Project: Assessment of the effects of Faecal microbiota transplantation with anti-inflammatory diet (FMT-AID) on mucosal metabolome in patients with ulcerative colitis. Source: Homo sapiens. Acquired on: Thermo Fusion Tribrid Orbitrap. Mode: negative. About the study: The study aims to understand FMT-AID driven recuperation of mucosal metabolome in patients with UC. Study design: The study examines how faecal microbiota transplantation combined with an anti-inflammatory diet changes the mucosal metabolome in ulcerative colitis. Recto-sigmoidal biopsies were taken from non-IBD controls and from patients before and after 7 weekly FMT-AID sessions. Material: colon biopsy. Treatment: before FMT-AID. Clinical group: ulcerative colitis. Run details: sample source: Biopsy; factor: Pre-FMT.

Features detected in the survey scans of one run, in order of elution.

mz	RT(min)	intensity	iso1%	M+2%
147.0661	3.86	8.9e4	-	-
251.0787	3.86	4.3e4	-	-
166.9750	3.86	1.5e4	-	-
89.0337	3.86	1.5e4	-	-
347.0593	3.86	1.3e4	-	-
453.0757	3.86	1.1e4	-	-
243.0624	3.86	8.6e3	-	-
182.0458	3.89	6.1e4	-	-
267.0247	3.89	2.6e4	-	-
471.0361	3.89	2.4e4	-	-
495.1835	3.89	2.0e4	-	-
267.1202	3.89	1.9e4	-	-
196.9852	3.89	1.7e4	-	-
533.0065	3.89	1.4e4	-	-
302.1359	3.89	1.2e4	-	-
501.9655	3.89	1.1e4	-	-
387.0322	3.89	8.6e3	-	-
232.9320	3.89	6.5e3	-	-
332.0990	3.89	6.1e3	-	-
557.1365	3.92	8.1e4	-	-
548.1039	3.92	6.9e4	16	-
451.1209	3.92	6.4e4	19	-
326.0566	3.92	5.0e4	-	-
365.0410	3.92	5.0e4	-	-
385.0095	3.92	3.8e4	-	-
365.0505	3.92	3.6e4	-	-
465.0190	3.92	3.5e4	-	-
325.0323	3.92	3.0e4	-	-
479.9836	3.92	2.9e4	-	-
313.0792	3.92	2.8e4	-	-
461.9786	3.92	2.8e4	-	-
625.1240	3.92	2.3e4	-	-
352.0512	3.92	1.9e4	-	-
387.0230	3.92	1.9e4	-	-
415.0044	3.92	1.8e4	-	-
406.9914	3.92	1.6e4	-	-
343.0897	3.92	1.4e4	-	-
66.7682	3.92	1.4e4	-	-
283.0819	3.92	1.3e4	-	-
336.0583	3.92	1.1e4	-	-
401.9673	3.92	9.7e3	-	-
393.0198	3.92	9.3e3	-	-
328.0900	3.95	8.6e4	-	-
421.0980	3.95	6.1e4	-	-
550.1655	3.95	6.1e4	-	-
627.0862	3.95	5.6e4	21	-
267.0812	3.95	3.7e4	-	-
313.0396	3.95	3.1e4	-	-
318.0612	3.95	2.8e4	-	-
366.9989	3.95	2.1e4	-	-
357.1054	3.95	2.0e4	-	-
572.1474	3.95	2.0e4	-	-
345.0803	3.95	2.0e4	-	-
427.0070	3.95	1.9e4	-	-
412.0425	3.95	1.8e4	-	-
418.0596	3.95	1.6e4	-	-
380.0522	3.95	1.2e4	-	-
400.0202	3.95	1.0e4	-	-
408.1526	3.95	8.8e3	-	-
214.9874	3.98	9.4e4	-	-
113.0242	3.98	6.1e4	-	-
275.9575	3.98	6.0e4	-	-
547.1198	3.98	4.3e4	-	-
414.1269	3.98	3.8e4	-	-
285.0593	3.98	2.8e4	-	-
325.9400	3.98	2.7e4	-	-
411.1887	3.98	2.5e4	-	-
131.0378	3.98	2.3e4	-	-
230.9601	3.98	2.1e4	-	-
216.0126	3.98	2.0e4	-	-
250.9844	3.98	1.9e4	-	-
131.0510	3.98	1.8e4	-	-
188.9936	3.98	1.7e4	-	-
443.0799	3.98	1.5e4	-	-
154.9750	3.98	1.4e4	-	-
343.9450	3.98	1.4e4	-	-
270.9528	3.98	1.3e4	-	-
229.0120	3.98	9.6e3	-	-
69.0344	3.98	7.5e3	-	-
393.9276	3.98	7.3e3	-	-
172.0615	3.98	6.6e3	-	-
221.0044	4.01	8.1e4	-	-
235.0825	4.01	5.8e4	-	-
153.0168	4.01	4.4e4	-	-
282.9750	4.01	3.9e4	-	-
288.9918	4.01	1.8e4	-	-
247.9626	4.01	1.2e4	-	-
350.9625	4.01	1.1e4	-	-
232.9602	4.01	9.3e3	-	-
282.1461	4.01	9.0e3	-	-
352.1143	4.01	6.4e3	-	-
202.0722	4.04	3.3e4	-	-
91.0057	4.04	2.7e4	-	-
268.1304	4.04	2.1e4	-	-
325.8623	4.04	1.4e4	-	-
456.5550	4.04	8.0e3	-	-
667.0924	4.04	6.5e3	-	-
161.9356	4.07	4.0e4	-	-
211.0725	4.07	1.7e4	-	-
311.9607	4.07	1.0e4	-	-
